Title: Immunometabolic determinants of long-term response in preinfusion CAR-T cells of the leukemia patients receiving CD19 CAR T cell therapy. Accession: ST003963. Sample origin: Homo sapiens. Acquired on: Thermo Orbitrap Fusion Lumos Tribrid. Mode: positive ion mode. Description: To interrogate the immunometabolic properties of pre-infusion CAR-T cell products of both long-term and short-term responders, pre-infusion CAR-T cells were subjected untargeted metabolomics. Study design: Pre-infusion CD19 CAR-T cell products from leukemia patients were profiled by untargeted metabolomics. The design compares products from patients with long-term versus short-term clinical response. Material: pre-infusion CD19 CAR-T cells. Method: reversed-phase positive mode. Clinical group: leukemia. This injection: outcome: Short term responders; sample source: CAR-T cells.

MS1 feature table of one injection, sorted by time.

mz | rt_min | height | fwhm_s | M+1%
245.151 | 10.47 | 2.8e5 | 18 | -
229.199 | 10.47 | 1.9e5 | 7 | -
325.292 | 10.48 | 6.7e5 | 22 | -
904.828 | 10.48 | 3.2e5 | 4 | -
202.089 | 10.48 | 3.1e5 | 3 | -
132.056 | 10.48 | 2.6e5 | 8 | -
912.814 | 10.48 | 2.6e5 | 6 | -
201.113 | 10.48 | 2.4e5 | 24 | -
503.108 | 10.48 | 2.1e5 | 6 | -
971.867 | 10.48 | 1.7e5 | 15 | -
297.157 | 10.48 | 1.6e5 | 13 | -
665.500 | 10.50 | 5.1e5 | 7 | 60
178.286 | 10.50 | 4.5e5 | 4 | -
1226.807 | 10.51 | 3.1e5 | 6 | 95
780.229 | 10.52 | 3.3e5 | 10 | 46
124.052 | 10.52 | 4.6e5 | 18 | -
268.239 | 10.53 | 3.1e5 | 3 | -
165.983 | 10.54 | 4.9e5 | 4 | -
654.332 | 10.55 | 6.4e5 | 3 | 39
637.306 | 10.55 | 5.5e5 | 3 | 39
710.395 | 10.55 | 1.8e5 | 3 | -
884.179 | 10.56 | 2.6e5 | 11 | -
865.785 | 10.57 | 9.0e5 | 27 | 75
881.800 | 10.57 | 6.7e5 | 17 | 86
911.810 | 10.57 | 4.9e5 | 24 | -
1210.812 | 10.57 | 2.9e5 | 4 | 76
926.836 | 10.57 | 2.6e5 | 19 | -
881.755 | 10.57 | 2.4e5 | 24 | -
939.807 | 10.57 | 2.3e5 | 14 | -
966.630 | 10.57 | 2.1e5 | 3 | -
967.634 | 10.57 | 2.1e5 | 4 | -
853.726 | 10.57 | 1.9e5 | 2 | -
115.123 | 10.58 | 9.5e5 | 47 | -
268.228 | 10.60 | 2.3e5 | 19 | -
124.091 | 10.60 | 2.2e5 | 2 | -
467.355 | 10.60 | 2.0e5 | 32 | -
169.108 | 10.63 | 1.2e6 | 3 | -
415.342 | 10.63 | 6.7e5 | 3 | 27
486.452 | 10.63 | 4.1e5 | 5 | -
178.283 | 10.63 | 4.0e5 | 4 | -
212.237 | 10.63 | 2.6e5 | 3 | -
341.305 | 10.63 | 2.4e5 | 3 | -
207.124 | 10.63 | 2.0e5 | 7 | -
384.348 | 10.63 | 2.0e5 | 5 | -
450.379 | 10.63 | 1.9e5 | 3 | -
169.097 | 10.63 | 1.7e5 | 9 | -
338.342 | 10.64 | 9.8e5 | 7 | 28
971.867 | 10.64 | 2.2e5 | 19 | -
782.387 | 10.64 | 1.7e5 | 26 | -
884.786 | 10.64 | 1.6e5 | 14 | -
124.052 | 10.66 | 4.6e5 | 6 | -
508.582 | 10.66 | 3.5e5 | 4 | 41
906.693 | 10.66 | 2.2e5 | 3 | -
483.405 | 10.66 | 1.9e5 | 8 | -
873.769 | 10.66 | 1.9e5 | 8 | -
893.797 | 10.66 | 1.7e5 | 15 | -
130.159 | 10.67 | 1.0e6 | 18 | -
115.123 | 10.67 | 7.8e5 | 9 | -
203.220 | 10.67 | 3.6e5 | 120 | -
239.183 | 10.67 | 1.8e5 | 10 | -
619.530 | 10.68 | 3.5e5 | 12 | 54
938.802 | 10.68 | 3.1e5 | 11 | -
679.448 | 10.68 | 2.2e5 | 6 | -
927.704 | 10.69 | 1.8e5 | 5 | -
174.090 | 10.71 | 1.9e5 | 9 | -
854.247 | 10.71 | 1.6e5 | 18 | -
112.087 | 10.73 | 1.4e6 | 4 | -
138.102 | 10.73 | 9.8e5 | 8 | 8
887.767 | 10.75 | 1.3e6 | 6 | -
916.766 | 10.75 | 8.8e5 | 5 | 26
966.629 | 10.75 | 5.1e5 | 2 | 85
121.063 | 10.75 | 4.4e5 | 10 | -
694.521 | 10.75 | 4.0e5 | 5 | 65
943.757 | 10.75 | 3.4e5 | 5 | -
931.793 | 10.75 | 3.2e5 | 5 | -
942.781 | 10.75 | 3.2e5 | 6 | -
125.084 | 10.75 | 2.9e5 | 7 | -
913.745 | 10.75 | 2.9e5 | 7 | -
961.803 | 10.75 | 2.9e5 | 3 | -
886.755 | 10.75 | 2.7e5 | 8 | -
202.089 | 10.75 | 2.1e5 | 8 | -
896.740 | 10.75 | 1.9e5 | 5 | -
949.716 | 10.75 | 1.6e5 | 4 | -
895.735 | 10.77 | 1.8e5 | 4 | -
112.087 | 10.78 | 1.4e6 | 5 | -
486.452 | 10.78 | 2.7e5 | 5 | -
341.305 | 10.78 | 1.7e5 | 2 | -
115.123 | 10.80 | 7.2e5 | 7 | -
340.357 | 10.80 | 1.8e5 | 6 | -
138.102 | 10.81 | 7.7e5 | 2 | -
366.373 | 10.82 | 3.0e5 | 6 | -
547.399 | 10.82 | 2.1e5 | 6 | -
200.093 | 10.83 | 1.2e6 | 2 | -
135.079 | 10.83 | 5.0e5 | 9 | -
177.077 | 10.83 | 4.6e5 | 2 | -
147.067 | 10.83 | 3.6e5 | 3 | -
160.074 | 10.83 | 3.0e5 | 7 | -
159.066 | 10.83 | 3.0e5 | 3 | -
207.124 | 10.83 | 1.9e5 | 3 | -
186.077 | 10.83 | 1.7e5 | 8 | -
169.108 | 10.84 | 4.8e5 | 2 | -
638.337 | 10.84 | 7.4e5 | 3 | 38
694.400 | 10.84 | 6.3e5 | 4 | 43
565.248 | 10.84 | 2.0e5 | 3 | -
445.120 | 10.85 | 4.2e5 | 7 | 37
223.064 | 10.85 | 2.5e5 | 5 | -
679.364 | 10.85 | 2.2e5 | 4 | -
355.070 | 10.86 | 9.7e5 | 6 | -
371.101 | 10.86 | 9.2e5 | 6 | 27
357.067 | 10.86 | 1.8e5 | 3 | -
924.270 | 10.87 | 7.7e5 | 14 | -
925.270 | 10.87 | 7.5e5 | 14 | -
927.268 | 10.87 | 3.6e5 | 15 | -
926.268 | 10.91 | 6.1e5 | 8 | -
950.635 | 10.91 | 5.1e5 | 4 | 59
955.590 | 10.91 | 2.9e5 | 3 | -
747.593 | 10.92 | 2.4e5 | 3 | -
937.745 | 10.92 | 1.7e5 | 4 | -
341.305 | 10.93 | 8.6e5 | 3 | 21
178.284 | 10.93 | 4.5e5 | 3 | -
928.266 | 10.93 | 2.2e5 | 18 | 49
124.082 | 10.93 | 1.6e5 | 4 | -
192.124 | 10.94 | 1.1e6 | 3 | -
553.390 | 10.94 | 5.7e5 | 4 | 23
395.277 | 10.94 | 4.7e5 | 4 | -
815.700 | 10.94 | 3.1e5 | 3 | -
359.316 | 10.94 | 3.0e5 | 3 | -
975.819 | 10.94 | 2.6e5 | 7 | -
855.740 | 10.94 | 2.4e5 | 4 | -
202.089 | 10.94 | 2.4e5 | 5 | -
949.715 | 10.94 | 2.4e5 | 7 | -
242.115 | 10.94 | 2.4e5 | 4 | -
679.448 | 10.94 | 2.3e5 | 6 | -
746.604 | 10.94 | 2.0e5 | 6 | -
247.131 | 10.94 | 1.9e5 | 3 | -
355.284 | 10.94 | 1.8e5 | 5 | -
853.725 | 10.94 | 1.7e5 | 6 | -
898.753 | 10.94 | 1.6e5 | 5 | -
194.104 | 10.94 | 1.6e5 | 3 | -
912.735 | 10.94 | 1.6e5 | 4 | -
169.108 | 10.95 | 7.7e5 | 2 | -
166.109 | 10.95 | 1.6e5 | 4 | -
495.266 | 10.95 | 1.9e5 | 9 | -
723.542 | 10.96 | 1.9e5 | 6 | 118
721.508 | 10.97 | 1.4e6 | 7 | 49
607.391 | 10.97 | 1.4e6 | 9 | 40
685.436 | 10.97 | 1.4e6 | 2 | 47
531.408 | 10.97 | 1.4e6 | 5 | 37
793.528 | 10.97 | 6.5e5 | 4 | 43
1210.811 | 10.97 | 5.0e5 | 4 | 62
551.329 | 10.97 | 3.1e5 | 10 | 42
682.487 | 10.97 | 2.9e5 | 10 | -
911.730 | 10.97 | 2.7e5 | 7 | -
747.523 | 10.97 | 2.6e5 | 4 | 58
882.761 | 10.97 | 1.7e5 | 7 | -
896.739 | 10.97 | 1.7e5 | 6 | -
738.550 | 11.00 | 6.7e5 | 7 | 18
178.285 | 11.00 | 5.7e5 | 3 | -
310.311 | 11.01 | 1.4e6 | 4 | 23
128.118 | 11.01 | 1.0e6 | 2 | -
681.484 | 11.01 | 1.0e6 | 10 | -
130.159 | 11.01 | 8.5e5 | 8 | -
113.107 | 11.01 | 5.5e5 | 79 | -
284.295 | 11.01 | 4.4e5 | 3 | -
155.129 | 11.01 | 3.7e5 | 4 | -
162.085 | 11.01 | 1.7e5 | 5 | -
114.091 | 11.02 | 4.2e5 | 69 | -
202.089 | 11.02 | 2.6e5 | 3 | -
720.512 | 11.03 | 2.2e5 | 10 | -
124.052 | 11.04 | 4.2e5 | 16 | -
178.285 | 11.06 | 5.9e5 | 3 | -
124.092 | 11.06 | 2.3e5 | 4 | -
139.074 | 11.09 | 4.5e5 | 10 | -
149.095 | 11.09 | 3.1e5 | 5 | -
124.092 | 11.09 | 2.9e5 | 13 | -
130.159 | 11.11 | 9.7e5 | 20 | -
879.741 | 11.11 | 3.9e5 | 10 | -
931.793 | 11.11 | 3.3e5 | 11 | -
897.750 | 11.11 | 3.0e5 | 5 | -
936.821 | 11.11 | 2.4e5 | 7 | -
839.650 | 11.11 | 1.9e5 | 10 | 114
175.098 | 11.12 | 1.5e6 | 4 | -
178.109 | 11.12 | 1.5e6 | 4 | -
177.114 | 11.12 | 1.3e6 | 4 | -
204.124 | 11.12 | 1.2e6 | 2 | -
188.093 | 11.12 | 9.9e5 | 4 | -
934.640 | 11.12 | 9.8e5 | 3 | 56
512.468 | 11.12 | 9.2e5 | 2 | 40
231.135 | 11.12 | 8.7e5 | 2 | -
128.082 | 11.12 | 7.9e5 | 3 | -
229.120 | 11.12 | 7.9e5 | 3 | -
242.115 | 11.12 | 7.8e5 | 2 | -
216.124 | 11.12 | 7.7e5 | 3 | -
203.104 | 11.12 | 7.3e5 | 2 | -
123.067 | 11.12 | 7.2e5 | 2 | -
189.114 | 11.12 | 7.1e5 | 4 | -
135.066 | 11.12 | 7.0e5 | 4 | -
243.135 | 11.12 | 6.8e5 | 2 | -
200.093 | 11.12 | 6.7e5 | 6 | -
885.752 | 11.12 | 6.5e5 | 4 | 66
